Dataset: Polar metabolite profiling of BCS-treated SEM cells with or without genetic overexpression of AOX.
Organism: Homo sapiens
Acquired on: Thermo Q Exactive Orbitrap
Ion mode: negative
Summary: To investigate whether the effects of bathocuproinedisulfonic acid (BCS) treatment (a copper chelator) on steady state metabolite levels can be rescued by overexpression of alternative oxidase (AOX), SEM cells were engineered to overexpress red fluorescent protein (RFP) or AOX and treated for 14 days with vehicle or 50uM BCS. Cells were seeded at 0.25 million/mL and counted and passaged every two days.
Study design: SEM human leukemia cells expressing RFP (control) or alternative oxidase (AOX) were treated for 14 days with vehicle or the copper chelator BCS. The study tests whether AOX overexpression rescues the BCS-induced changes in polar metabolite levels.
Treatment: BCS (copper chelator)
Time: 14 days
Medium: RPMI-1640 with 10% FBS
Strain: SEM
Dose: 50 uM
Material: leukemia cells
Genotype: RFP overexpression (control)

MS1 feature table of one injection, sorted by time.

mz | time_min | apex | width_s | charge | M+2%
170.028 | 2.27 | 9.6e4 | 25 | - | -
259.948 | 2.27 | 6.3e4 | 7 | - | -
213.113 | 2.27 | 6.0e4 | 10 | - | -
318.985 | 2.29 | 2.6e5 | 6 | 1 | -
514.284 | 2.29 | 1.6e5 | 6 | 1 | -
127.076 | 2.29 | 1.5e5 | 26 | - | -
535.023 | 2.29 | 6.7e4 | 4 | - | -
468.953 | 2.31 | 2.2e5 | 5 | - | -
449.048 | 2.31 | 2.0e5 | 6 | 1 | -
547.953 | 2.31 | 9.5e4 | 6 | - | -
355.224 | 2.31 | 8.0e4 | 6 | - | -
171.103 | 2.32 | 9.6e5 | 15 | 1 | -
561.970 | 2.32 | 4.4e5 | 6 | 1 | 9
178.984 | 2.32 | 3.1e5 | 10 | - | -
185.028 | 2.32 | 2.1e5 | 7 | - | -
207.012 | 2.32 | 1.9e5 | 7 | - | -
148.988 | 2.32 | 1.7e5 | 7 | - | -
179.055 | 2.32 | 1.5e5 | 15 | - | -
187.134 | 2.32 | 1.5e5 | 6 | - | -
150.020 | 2.32 | 1.4e5 | 7 | - | -
178.981 | 2.32 | 1.1e5 | 12 | - | -
149.042 | 2.32 | 9.8e4 | 15 | - | -
182.989 | 2.32 | 9.7e4 | 21 | - | -
425.081 | 2.32 | 9.2e4 | 5 | - | -
381.092 | 2.32 | 8.9e4 | 5 | - | -
197.082 | 2.32 | 7.4e4 | 16 | - | -
466.987 | 2.32 | 6.9e4 | 16 | - | -
274.000 | 2.32 | 5.9e4 | 7 | - | -
503.981 | 2.34 | 7.7e5 | 6 | 1 | 8
276.011 | 2.34 | 5.3e5 | 4 | 2 | -
277.010 | 2.34 | 1.9e5 | 6 | 2 | -
285.126 | 2.34 | 9.9e4 | 5 | - | -
423.965 | 2.34 | 7.5e4 | 4 | - | -
281.161 | 2.34 | 7.2e4 | 6 | - | -
553.029 | 2.34 | 6.2e4 | 5 | - | -
527.033 | 2.34 | 6.1e4 | 6 | - | -
236.002 | 2.34 | 9.0e5 | 4 | 1 | -
126.995 | 2.34 | 6.6e5 | 9 | - | -
192.012 | 2.34 | 5.7e5 | 7 | - | -
197.012 | 2.34 | 5.1e5 | 9 | - | -
183.103 | 2.34 | 4.6e5 | 6 | - | -
157.087 | 2.34 | 4.4e5 | 35 | - | -
177.031 | 2.34 | 3.5e5 | 7 | - | -
256.155 | 2.34 | 3.2e5 | 4 | - | -
277.029 | 2.34 | 3.1e5 | 4 | 1 | -
443.038 | 2.34 | 2.9e5 | 4 | 1 | 9
163.076 | 2.34 | 2.9e5 | 7 | - | -
279.992 | 2.34 | 2.8e5 | 3 | 1 | -
258.171 | 2.34 | 2.4e5 | 4 | - | -
398.230 | 2.34 | 2.3e5 | 5 | 1 | -
185.082 | 2.34 | 2.0e5 | 86 | - | -
145.087 | 2.34 | 2.0e5 | 9 | - | -
257.981 | 2.34 | 1.8e5 | 3 | - | -
187.098 | 2.34 | 1.8e5 | 22 | - | -
219.023 | 2.34 | 1.8e5 | 6 | - | -
206.004 | 2.34 | 1.7e5 | 7 | - | -
241.085 | 2.34 | 1.6e5 | 4 | - | -
545.973 | 2.34 | 1.5e5 | 4 | - | -
483.023 | 2.34 | 1.4e5 | 20 | - | -
173.082 | 2.34 | 1.3e5 | 16 | - | -
302.990 | 2.34 | 1.3e5 | 4 | - | -
270.044 | 2.34 | 1.2e5 | 4 | - | -
529.997 | 2.34 | 1.2e5 | 3 | - | -
155.071 | 2.34 | 1.2e5 | 39 | - | -
198.990 | 2.34 | 1.1e5 | 25 | - | -
154.087 | 2.34 | 1.1e5 | 19 | - | -
145.051 | 2.34 | 1.1e5 | 37 | - | -
399.048 | 2.34 | 9.2e4 | 4 | - | -
352.048 | 2.34 | 9.1e4 | 3 | - | -
215.092 | 2.34 | 8.7e4 | 9 | - | -
113.061 | 2.34 | 8.2e4 | 50 | - | -
176.035 | 2.34 | 8.2e4 | 6 | - | -
547.077 | 2.34 | 8.1e4 | 9 | 1 | -
362.994 | 2.34 | 8.1e4 | 3 | - | -
560.993 | 2.34 | 7.8e4 | 4 | - | -
197.118 | 2.34 | 7.3e4 | 18 | - | -
336.996 | 2.34 | 7.2e4 | 6 | - | -
341.099 | 2.34 | 7.0e4 | 6 | - | -
100.985 | 2.34 | 6.6e4 | 27 | - | -
334.051 | 2.34 | 6.4e4 | 4 | - | -
257.176 | 2.34 | 6.4e4 | 4 | - | -
227.092 | 2.34 | 6.3e4 | 4 | - | -
461.041 | 2.36 | 8.6e5 | 5 | 1 | 5
333.014 | 2.36 | 3.0e5 | 3 | 1 | -
306.985 | 2.36 | 2.8e5 | 3 | 1 | -
394.965 | 2.36 | 2.7e5 | 3 | 1 | -
646.987 | 2.36 | 2.5e5 | 3 | 1 | 16
475.110 | 2.36 | 2.2e5 | 3 | 1 | -
421.017 | 2.36 | 2.2e5 | 5 | - | -
518.051 | 2.36 | 2.0e5 | 3 | - | -
350.975 | 2.36 | 1.9e5 | 3 | - | -
526.165 | 2.36 | 1.4e5 | 5 | - | -
312.996 | 2.36 | 1.3e5 | 14 | - | -
242.013 | 2.36 | 1.2e5 | 3 | - | -
364.991 | 2.36 | 7.5e4 | 4 | - | -
575.995 | 2.36 | 7.1e4 | 3 | - | -
515.981 | 2.36 | 6.6e4 | 4 | - | -
229.023 | 2.36 | 6.6e4 | 8 | - | -
464.301 | 2.36 | 6.2e4 | 3 | - | -
244.155 | 2.36 | 6.1e4 | 4 | - | -
214.145 | 2.37 | 9.7e5 | 6 | - | -
260.028 | 2.37 | 6.4e5 | 5 | 2 | -
173.118 | 2.37 | 4.0e5 | 7 | - | -
490.881 | 2.37 | 3.5e5 | 4 | 1 | -
169.087 | 2.37 | 2.1e5 | 39 | - | -
254.698 | 2.37 | 2.0e5 | 4 | 3 | -
151.051 | 2.37 | 1.9e5 | 6 | - | -
241.144 | 2.37 | 1.9e5 | 7 | - | -
131.071 | 2.37 | 1.8e5 | 44 | - | -
549.950 | 2.37 | 1.8e5 | 4 | 1 | -
107.061 | 2.37 | 1.6e5 | 4 | - | -
497.092 | 2.37 | 1.5e5 | 3 | - | -
232.024 | 2.37 | 1.4e5 | 4 | - | -
122.025 | 2.37 | 1.2e5 | 65 | - | -
435.033 | 2.37 | 1.1e5 | 8 | - | -
385.034 | 2.37 | 1.1e5 | 5 | 1 | -
201.077 | 2.37 | 8.9e4 | 20 | - | -
419.003 | 2.37 | 8.6e4 | 6 | - | -
339.157 | 2.37 | 8.6e4 | 6 | - | -
243.160 | 2.37 | 8.5e4 | 6 | - | -
109.041 | 2.37 | 8.4e4 | 6 | - | -
514.672 | 2.37 | 7.8e4 | 3 | - | -
348.978 | 2.37 | 7.1e4 | 6 | 2 | -
149.061 | 2.37 | 6.8e4 | 7 | - | -
347.018 | 2.37 | 6.8e4 | 5 | - | -
411.037 | 2.37 | 5.5e4 | 18 | - | -
519.068 | 2.39 | 7.7e5 | 6 | 1 | 9
536.095 | 2.39 | 1.5e5 | 6 | 1 | 9
577.123 | 2.39 | 1.2e5 | 6 | 1 | -
429.022 | 2.39 | 1.1e5 | 6 | - | -
742.955 | 2.39 | 1.1e5 | 5 | - | -
541.050 | 2.39 | 9.9e4 | 8 | 1 | -
92.025 | 2.39 | 6.5e4 | 8 | - | -
115.003 | 2.39 | 6.4e4 | 10 | - | -
484.025 | 2.39 | 5.6e4 | 6 | - | -
199.007 | 2.42 | 1.8e5 | 15 | - | -
75.009 | 2.44 | 1.1e6 | 24 | - | -
175.025 | 2.44 | 2.4e5 | 99 | - | -
178.928 | 2.44 | 1.2e5 | 12 | - | -
93.034 | 2.47 | 3.4e5 | 26 | - | -
168.012 | 2.47 | 1.4e5 | 48 | - | -
396.947 | 2.47 | 1.4e5 | 3 | - | -
198.954 | 2.47 | 7.7e4 | 11 | - | -
241.119 | 2.47 | 5.7e4 | 9 | - | -
178.984 | 2.49 | 3.3e5 | 14 | - | -
172.991 | 2.49 | 1.9e5 | 11 | - | -
151.981 | 2.49 | 1.3e5 | 18 | - | -
146.025 | 2.49 | 1.2e5 | 18 | - | -
148.945 | 2.49 | 1.1e5 | 23 | - | -
187.061 | 2.49 | 1.1e5 | 32 | - | -
75.009 | 2.52 | 1.2e6 | 78 | - | -
136.994 | 2.52 | 8.4e5 | 20 | 1 | 6
137.024 | 2.54 | 8.5e5 | 15 | 1 | -
394.965 | 2.54 | 1.9e5 | 3 | - | -
169.098 | 2.54 | 1.3e5 | 35 | - | -
136.016 | 2.54 | 9.1e4 | 11 | - | -
222.993 | 2.54 | 7.8e4 | 9 | - | -
171.012 | 2.54 | 7.5e4 | 11 | - | -
113.024 | 2.54 | 7.3e4 | 18 | - | -
257.981 | 2.54 | 6.0e4 | 5 | - | -
171.999 | 2.57 | 3.2e5 | 6 | - | -
130.017 | 2.57 | 7.2e4 | 9 | - | -
151.000 | 2.57 | 6.9e4 | 6 | - | -
147.056 | 2.57 | 6.9e4 | 17 | - | -
151.040 | 2.59 | 3.8e5 | 23 | - | -
179.054 | 2.59 | 2.2e5 | 5 | - | -
197.082 | 2.59 | 5.7e4 | 9 | - | -
178.984 | 2.62 | 4.4e5 | 18 | - | -
148.987 | 2.62 | 2.6e5 | 6 | - | -
381.981 | 2.62 | 1.3e5 | 17 | 1 | -
228.205 | 2.62 | 7.7e4 | 6 | - | -
120.994 | 2.62 | 6.7e4 | 6 | - | -
173.018 | 2.62 | 6.7e4 | 12 | - | -
133.017 | 2.62 | 6.0e4 | 11 | - | -
109.040 | 2.62 | 5.6e4 | 6 | - | -
74.991 | 2.64 | 2.1e5 | 27 | - | -
178.928 | 2.64 | 2.1e5 | 21 | - | -
99.045 | 2.64 | 6.3e4 | 14 | - | -
398.970 | 2.67 | 7.2e4 | 21 | - | -
179.976 | 2.67 | 6.5e4 | 14 | - | -
100.985 | 2.67 | 5.9e4 | 9 | - | -
196.007 | 2.67 | 5.5e4 | 6 | - | -
115.040 | 2.69 | 3.1e5 | 62 | - | -
210.023 | 2.69 | 9.0e4 | 14 | - | -
151.000 | 2.69 | 7.7e4 | 12 | - | -
219.968 | 2.69 | 7.0e4 | 20 | - | -
139.007 | 2.69 | 6.5e4 | 12 | - | -
179.055 | 2.72 | 2.6e5 | 14 | - | -
222.973 | 2.72 | 1.3e5 | 33 | - | -
93.019 | 2.72 | 1.3e5 | 33 | - | -
95.980 | 2.72 | 1.2e5 | 83 | - | -
500.920 | 2.72 | 1.2e5 | 42 | - | -
127.040 | 2.72 | 9.6e4 | 15 | - | -
198.990 | 2.72 | 8.7e4 | 8 | - | -
113.024 | 2.72 | 8.5e4 | 8 | - | -
258.921 | 2.72 | 6.2e4 | 18 | - | -
241.181 | 2.72 | 5.7e4 | 5 | - | -
143.108 | 2.74 | 9.9e5 | 73 | - | -
484.926 | 2.74 | 1.6e5 | 24 | - | -
221.945 | 2.74 | 1.1e5 | 5 | - | -
123.045 | 2.74 | 9.1e4 | 12 | - | -
180.999 | 2.74 | 9.0e4 | 8 | - | -
121.998 | 2.74 | 8.9e4 | 6 | - | -
154.087 | 2.74 | 7.1e4 | 8 | - | -
413.942 | 2.74 | 7.0e4 | 12 | - | -
444.926 | 2.74 | 5.7e4 | 6 | - | -
389.986 | 2.76 | 8.6e4 | 17 | - | -
149.994 | 2.77 | 3.4e5 | 63 | - | -
714.927 | 2.77 | 2.1e5 | 32 | - | -
83.014 | 2.77 | 1.8e5 | 12 | - | -
148.945 | 2.77 | 1.5e5 | 8 | - | -
118.041 | 2.77 | 1.3e5 | 57 | - | -
135.971 | 2.77 | 1.0e5 | 50 | - | -
96.977 | 2.77 | 8.6e4 | 51 | - | -
125.061 | 2.77 | 8.5e4 | 18 | - | -
163.985 | 2.77 | 8.3e4 | 38 | - | -
169.123 | 2.77 | 7.5e4 | 11 | - | -
126.011 | 2.79 | 1.0e6 | 15 | 1 | 33
148.988 | 2.79 | 2.7e5 | 14 | - | -
371.066 | 2.79 | 1.7e5 | 99 | - | -
130.017 | 2.79 | 1.1e5 | 12 | - | -
310.002 | 2.79 | 1.1e5 | 13 | - | -
126.905 | 2.79 | 9.5e4 | 8 | - | -
225.981 | 2.79 | 9.2e4 | 20 | - | -
161.036 | 2.79 | 7.3e4 | 15 | - | -
109.942 | 2.79 | 6.6e4 | 6 | - | -
221.155 | 2.79 | 6.3e4 | 5 | - | -
222.964 | 2.79 | 6.0e4 | 33 | - | -
261.937 | 2.81 | 1.2e6 | 13 | 1 | -
122.007 | 2.82 | 6.5e5 | 57 | 1 | 8
364.061 | 2.82 | 1.5e5 | 25 | - | -
179.005 | 2.82 | 1.2e5 | 11 | - | -
306.966 | 2.82 | 9.3e4 | 26 | - | -
182.988 | 2.82 | 8.8e4 | 24 | - | -
147.986 | 2.82 | 6.1e4 | 9 | - | -
122.995 | 2.84 | 4.5e5 | 60 | - | -
549.950 | 2.84 | 1.8e5 | 17 | - | -
536.095 | 2.84 | 1.4e5 | 24 | - | -
434.070 | 2.84 | 1.1e5 | 38 | - | -
182.964 | 2.84 | 8.0e4 | 33 | - | -
120.994 | 2.84 | 6.2e4 | 8 | - | -
167.038 | 2.84 | 6.1e4 | 11 | - | -
234.158 | 2.84 | 5.8e4 | 5 | - | -
508.945 | 2.84 | 5.7e4 | 24 | - | -
223.134 | 2.84 | 5.6e4 | 8 | - | -
179.000 | 2.87 | 5.1e5 | 66 | - | -
178.984 | 2.87 | 4.8e5 | 17 | - | -
101.061 | 2.87 | 4.7e5 | 84 | - | -
180.996 | 2.87 | 3.4e5 | 54 | - | -
149.000 | 2.87 | 3.0e5 | 30 | - | -
143.071 | 2.87 | 2.6e5 | 97 | - | -
178.930 | 2.87 | 2.3e5 | 9 | - | -
171.066 | 2.87 | 1.9e5 | 75 | - | -
162.993 | 2.87 | 1.5e5 | 62 | - | -
137.036 | 2.87 | 1.4e5 | 41 | - | -
150.997 | 2.87 | 1.0e5 | 18 | - | -
84.009 | 2.87 | 9.2e4 | 20 | - | -
429.022 | 2.87 | 8.8e4 | 23 | 1 | -
170.028 | 2.87 | 8.4e4 | 9 | - | -
241.119 | 2.87 | 7.5e4 | 9 | - | -
422.943 | 2.87 | 7.2e4 | 24 | - | -
224.028 | 2.87 | 6.9e4 | 5 | - | -
482.756 | 2.87 | 5.8e4 | 3 | - | -
141.056 | 2.87 | 5.6e4 | 9 | - | -
225.981 | 2.89 | 1.0e5 | 8 | - | -
260.028 | 2.89 | 4.4e5 | 26 | - | -
148.999 | 2.89 | 2.6e5 | 30 | - | -
192.067 | 2.89 | 2.2e5 | 35 | - | -
577.123 | 2.89 | 1.6e5 | 23 | 1 | -
89.027 | 2.89 | 1.2e5 | 12 | - | -
767.547 | 2.89 | 7.8e4 | 8 | - | -
114.019 | 2.89 | 7.5e4 | 15 | - | -
227.129 | 2.89 | 6.1e4 | 5 | - | -
520.071 | 2.91 | 2.0e5 | 23 | - | -
468.953 | 2.92 | 1.2e6 | 41 | 1 | 9
136.994 | 2.92 | 1.2e6 | 51 | 1 | -
166.054 | 2.92 | 5.8e5 | 105 | - | -
179.989 | 2.92 | 4.2e5 | 68 | - | -
165.997 | 2.92 | 2.4e5 | 63 | - | -
135.002 | 2.92 | 1.8e5 | 53 | - | -
144.030 | 2.92 | 1.5e5 | 20 | - | -
130.017 | 2.92 | 1.3e5 | 23 | - | -
440.954 | 2.92 | 1.1e5 | 39 | - | -
192.012 | 2.92 | 9.9e4 | 6 | - | -
96.977 | 2.92 | 9.4e4 | 24 | - | -
194.997 | 2.92 | 6.6e4 | 8 | - | -
118.030 | 2.92 | 5.7e4 | 6 | - | -
521.065 | 2.94 | 6.1e4 | 32 | - | -
519.068 | 2.94 | 6.9e5 | 26 | - | -
124.994 | 2.94 | 3.2e5 | 38 | - | -
179.056 | 2.94 | 2.8e5 | 14 | - | -
102.002 | 2.94 | 1.8e5 | 9 | - | -
260.530 | 2.94 | 1.5e5 | 18 | - | -
223.980 | 2.94 | 1.4e5 | 45 | - | -
132.012 | 2.94 | 1.2e5 | 11 | - | -
541.050 | 2.94 | 1.2e5 | 25 | - | -
226.181 | 2.94 | 7.4e4 | 12 | - | -
194.006 | 2.94 | 6.9e4 | 15 | - | -
517.978 | 2.94 | 6.5e4 | 9 | - | -
123.056 | 2.94 | 6.5e4 | 12 | - | -
322.907 | 2.94 | 6.1e4 | 5 | - | -
165.067 | 2.94 | 5.7e4 | 6 | - | -
236.174 | 2.94 | 5.6e4 | 5 | - | -
433.027 | 2.94 | 5.6e4 | 9 | - | -
190.054 | 2.97 | 2.0e5 | 24 | - | -
123.008 | 2.97 | 9.8e4 | 11 | - | -
262.974 | 2.97 | 9.8e4 | 33 | - | -
303.497 | 2.97 | 7.5e4 | 11 | - | -
366.970 | 2.99 | 4.7e5 | 17 | - | -
136.040 | 2.99 | 1.5e5 | 15 | - | -
178.051 | 2.99 | 1.2e5 | 21 | - | -
154.087 | 2.99 | 7.8e4 | 11 | - | -
243.160 | 2.99 | 7.7e4 | 6 | - | -
135.971 | 2.99 | 7.2e4 | 8 | - | -
254.067 | 2.99 | 6.5e4 | 12 | - | -
542.053 | 2.99 | 5.7e4 | 9 | - | -
178.984 | 3.02 | 5.7e5 | 21 | - | -
100.040 | 3.02 | 4.7e5 | 9 | - | -
179.992 | 3.02 | 4.0e5 | 78 | - | -
116.035 | 3.02 | 1.4e5 | 17 | - | -
442.931 | 3.02 | 1.2e5 | 28 | - | -
133.087 | 3.02 | 1.2e5 | 21 | - | -
353.049 | 3.04 | 8.6e5 | 12 | 1 | 2
87.009 | 3.05 | 2.6e5 | 20 | - | -
533.991 | 3.05 | 2.0e5 | 14 | 1 | -
179.003 | 3.05 | 2.0e5 | 63 | - | -
149.991 | 3.05 | 1.5e5 | 63 | - | -
199.982 | 3.05 | 1.2e5 | 14 | - | -
431.030 | 3.05 | 8.0e4 | 39 | - | -
121.997 | 3.05 | 6.6e4 | 12 | - | -
366.351 | 3.05 | 6.5e4 | 3 | - | -
139.994 | 3.05 | 6.0e4 | 14 | - | -
133.994 | 3.07 | 3.0e5 | 71 | - | -
98.025 | 3.07 | 1.2e5 | 54 | - | -
131.035 | 3.07 | 9.5e4 | 29 | - | -
123.902 | 3.07 | 7.2e4 | 12 | - | -
173.018 | 3.07 | 6.3e4 | 20 | - | -
822.586 | 3.07 | 6.0e4 | 17 | - | -
147.023 | 3.07 | 5.8e4 | 8 | - | -
132.986 | 3.07 | 5.6e4 | 8 | - | -
491.883 | 3.09 | 1.4e5 | 31 | - | -
152.971 | 3.10 | 3.2e5 | 9 | - | -
178.928 | 3.10 | 2.2e5 | 11 | - | -
492.876 | 3.10 | 1.7e5 | 21 | 1 | -
148.946 | 3.10 | 1.5e5 | 24 | - | -
85.029 | 3.10 | 1.5e5 | 30 | - | -
521.991 | 3.10 | 1.4e5 | 12 | - | -
149.009 | 3.10 | 1.1e5 | 23 | - | -
93.001 | 3.10 | 8.5e4 | 20 | - | -
200.002 | 3.10 | 7.6e4 | 6 | - | -
135.045 | 3.10 | 7.5e4 | 11 | - | -
121.041 | 3.10 | 6.5e4 | 20 | - | -
368.966 | 3.10 | 6.3e4 | 15 | - | -
143.035 | 3.10 | 5.8e4 | 11 | - | -
121.033 | 3.10 | 5.7e4 | 12 | - | -
111.045 | 3.10 | 5.7e4 | 8 | - | -
490.881 | 3.12 | 7.1e5 | 35 | - | -
178.999 | 3.12 | 4.3e5 | 60 | - | -
407.001 | 3.12 | 3.9e5 | 21 | 1 | -
148.023 | 3.12 | 2.7e5 | 68 | - | -
122.033 | 3.12 | 1.5e5 | 26 | - | -
110.025 | 3.12 | 1.3e5 | 26 | - | -
149.044 | 3.12 | 8.8e4 | 9 | - | -
284.956 | 3.12 | 6.7e4 | 47 | - | -
222.894 | 3.12 | 6.4e4 | 5 | - | -
225.149 | 3.12 | 6.0e4 | 18 | - | -
399.944 | 3.12 | 5.7e4 | 8 | - | -
99.009 | 3.15 | 1.7e5 | 26 | - | -
371.017 | 3.15 | 1.2e5 | 12 | - | -
200.174 | 3.15 | 1.2e5 | 9 | - | -
157.051 | 3.15 | 1.1e5 | 72 | - | -
179.008 | 3.15 | 9.5e4 | 8 | - | -
170.991 | 3.15 | 7.9e4 | 14 | - | -
150.998 | 3.15 | 7.8e4 | 8 | - | -
452.967 | 3.15 | 6.8e4 | 9 | - | -
349.479 | 3.15 | 6.8e4 | 3 | - | -
161.036 | 3.15 | 6.4e4 | 6 | - | -
99.045 | 3.15 | 6.1e4 | 23 | - | -
96.009 | 3.15 | 6.1e4 | 9 | - | -
522.852 | 3.15 | 5.6e4 | 15 | - | -
397.947 | 3.17 | 2.2e5 | 23 | - | -
256.046 | 3.17 | 3.6e5 | 18 | - | -
178.928 | 3.17 | 2.1e5 | 6 | - | -
153.992 | 3.17 | 2.1e5 | 6 | - | -
415.007 | 3.17 | 1.9e5 | 23 | 1 | -
71.014 | 3.17 | 1.1e5 | 17 | - | -
179.058 | 3.17 | 1.1e5 | 9 | - | -
179.976 | 3.17 | 9.4e4 | 8 | - | -
346.980 | 3.17 | 9.3e4 | 12 | - | -
192.012 | 3.17 | 9.1e4 | 9 | - | -
114.019 | 3.17 | 7.5e4 | 8 | - | -
121.998 | 3.17 | 7.2e4 | 12 | - | -
393.989 | 3.17 | 6.1e4 | 15 | - | -
408.997 | 3.17 | 6.0e4 | 8 | - | -
163.062 | 3.20 | 1.5e5 | 87 | - | -
170.001 | 3.20 | 1.4e5 | 8 | - | -
742.955 | 3.20 | 1.3e5 | 23 | - | -
133.017 | 3.20 | 1.0e5 | 36 | - | -
694.895 | 3.20 | 8.3e4 | 15 | - | -
223.134 | 3.20 | 6.5e4 | 6 | - | -
